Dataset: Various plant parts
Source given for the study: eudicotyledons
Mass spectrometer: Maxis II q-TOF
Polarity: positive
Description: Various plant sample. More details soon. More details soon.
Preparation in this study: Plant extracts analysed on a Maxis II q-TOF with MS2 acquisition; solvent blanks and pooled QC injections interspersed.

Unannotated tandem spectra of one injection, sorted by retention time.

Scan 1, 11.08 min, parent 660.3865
<peak_mz>135.1179 147.0425 164.1204 177.0569 189.1071 261.1956 303.1924 313.1814 325.2249 355.1832 459.2124 501.2293 505.2226 506.2353 625.3519 626.3516 627.3533 643.3578 643.4280 644.3732</peak_mz>
<height>41 109 53 45 43 47 45 170 45 79 56 99 300 53 999 329 53 966 71 198</height>

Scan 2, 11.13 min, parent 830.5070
<peak_mz>71.0156 81.0713 83.0479 86.0368 91.0549 95.0858 97.0302 97.0635 109.0267 116.1061 137.0952 147.0434 149.1304 153.0915 159.1141 161.0962 163.1119 212.1291 249.1508 253.1675 269.2065 277.2043 279.2297 296.2271 335.2609 336.2639 337.2689 338.2552 451.2995 490.2722 519.2811 520.2872 632.4766 710.3196 828.7661 830.5068</peak_mz>
<height>10 12 22 13 11 10 11 9 10 11 11 28 13 15 14 9 18 10 10 9 16 10 15 12 10 16 22 13 9 18 15 14 10 10 16 999</height>

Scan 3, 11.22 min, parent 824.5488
<peak_mz>121.1003 227.1274 229.1431 257.1885 261.2198 269.1740 275.2008 309.2060 331.2258 333.2427 335.2580 336.2608 349.2372 350.2404 367.2462 489.3554 507.3688 529.3858 569.4183 570.4201 609.4505 610.4507 627.4617 628.4644 771.5056 824.5529</peak_mz>
<height>48 102 250 65 110 90 207 117 61 40 999 136 343 49 54 266 77 172 303 71 377 98 225 67 53 48</height>

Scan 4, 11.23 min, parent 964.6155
<peak_mz>81.0703 107.0872 119.0852 133.1007 159.1187 173.0426 217.1590 229.1404 235.1674 257.1875 269.1745 275.2005 283.1890 293.2062 309.2062 311.2601 313.2723 314.2815 349.2351 350.2328 367.2411 467.3814 507.4047 508.4075 521.4240 547.4341 548.4374 587.4664 588.4468 605.4809 606.4792</peak_mz>
<height>43 43 41 65 48 62 48 105 41 108 277 238 72 46 119 74 999 92 389 43 92 55 341 90 70 454 90 280 50 198 41</height>

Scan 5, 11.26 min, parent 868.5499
<peak_mz>95.0851 109.0995 147.0436 147.1137 148.0452 151.0807 217.1976 235.2036 253.2136 254.2176 269.1776 271.2241 335.2594 399.2611 487.4260 505.4236 506.4283 523.4333 524.4396 529.3836 609.4554 651.4574 669.4647 670.4823 687.4811 688.4925 833.5292 851.5074 851.5516 852.5360</peak_mz>
<height>48 48 999 48 67 52 51 155 162 56 48 80 136 63 107 569 129 656 47 82 58 78 329 60 308 112 51 68 61 46</height>

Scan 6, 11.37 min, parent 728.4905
<peak_mz>81.0687 93.0708 107.0883 149.1312 159.1204 195.1057 195.1404 263.2370 269.1740 270.1742 337.2726 338.2735 531.4001 532.4083 549.4179 553.3179</peak_mz>
<height>50 55 45 89 51 92 67 56 911 61 692 45 999 221 67 87</height>

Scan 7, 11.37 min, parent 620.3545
<peak_mz>81.0684 95.0843 105.0326 107.0843 109.1009 119.0843 121.1001 123.0788 147.0448 159.1155 185.0938 185.1284 187.1099 195.1240 197.1353 211.1097 211.1474 213.1271 225.1263 239.1437 241.1538 253.1964 281.1894 282.2033 299.2002 383.3410 384.3311 403.2302 421.2671</peak_mz>
<height>52 63 77 82 48 42 60 232 53 43 40 42 74 53 46 64 53 108 98 51 55 207 999 62 141 107 75 73 90</height>

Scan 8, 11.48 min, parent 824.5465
<peak_mz>81.0700 121.1017 159.1173 227.1252 229.1431 255.1564 257.1880 261.2203 269.1740 270.1813 275.2014 335.2570 336.2610 349.2354 350.2446 367.2478 489.3535 490.3570 507.3675 515.3725 529.3852 530.3907 547.4022 569.4184 609.4470 610.4565 627.4595 628.4578</peak_mz>
<height>44 56 45 52 276 60 51 145 353 43 146 999 127 308 43 100 132 45 63 96 679 116 43 65 225 46 194 55</height>

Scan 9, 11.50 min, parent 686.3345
<peak_mz>105.0315 123.0816 145.0996 157.1023 165.1287 169.0972 181.1231 197.1251 211.1490 215.1291 253.1960 281.1856 282.1935 303.1734 485.2274 486.2324 625.3104 626.3118 627.3209 686.3364</peak_mz>
<height>184 44 81 56 51 46 45 106 94 54 54 77 51 91 130 70 999 719 103 871</height>

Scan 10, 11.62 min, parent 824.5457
<peak_mz>131.0855 145.0998 229.1435 229.1859 241.1926 261.2202 269.1737 270.1845 275.2029 291.1961 309.2039 335.2596 336.2606 349.2288 350.2441 367.2470 489.3489 507.3650 529.3867 530.3918 547.3973 569.4189 609.4516 610.4641 627.4604 628.4816</peak_mz>
<height>40 56 260 47 42 141 529 62 100 57 90 999 139 111 48 119 151 54 819 158 92 239 172 56 265 60</height>

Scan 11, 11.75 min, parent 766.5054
<peak_mz>107.0863 121.0996 217.1587 235.1669 261.2189 309.2055 310.2098 335.2574 336.2617 569.4187 570.4227 587.4287</peak_mz>
<height>43 48 58 105 48 643 55 999 148 842 177 73</height>

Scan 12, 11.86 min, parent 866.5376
<peak_mz>95.0846 109.0990 119.0499 123.1132 135.1137 137.0976 147.0443 147.1171 149.1304 151.1137 155.1042 215.1805 233.1889 235.2077 251.1996 253.2158 269.2136 467.3864 485.3968 486.4053 503.4074 504.4055 521.4175 522.4208 667.4408 685.4694 686.4590 849.4985 866.5312</peak_mz>
<height>51 53 40 57 51 55 473 49 45 51 40 122 117 68 357 60 42 62 603 66 999 135 533 133 59 339 77 107 77</height>
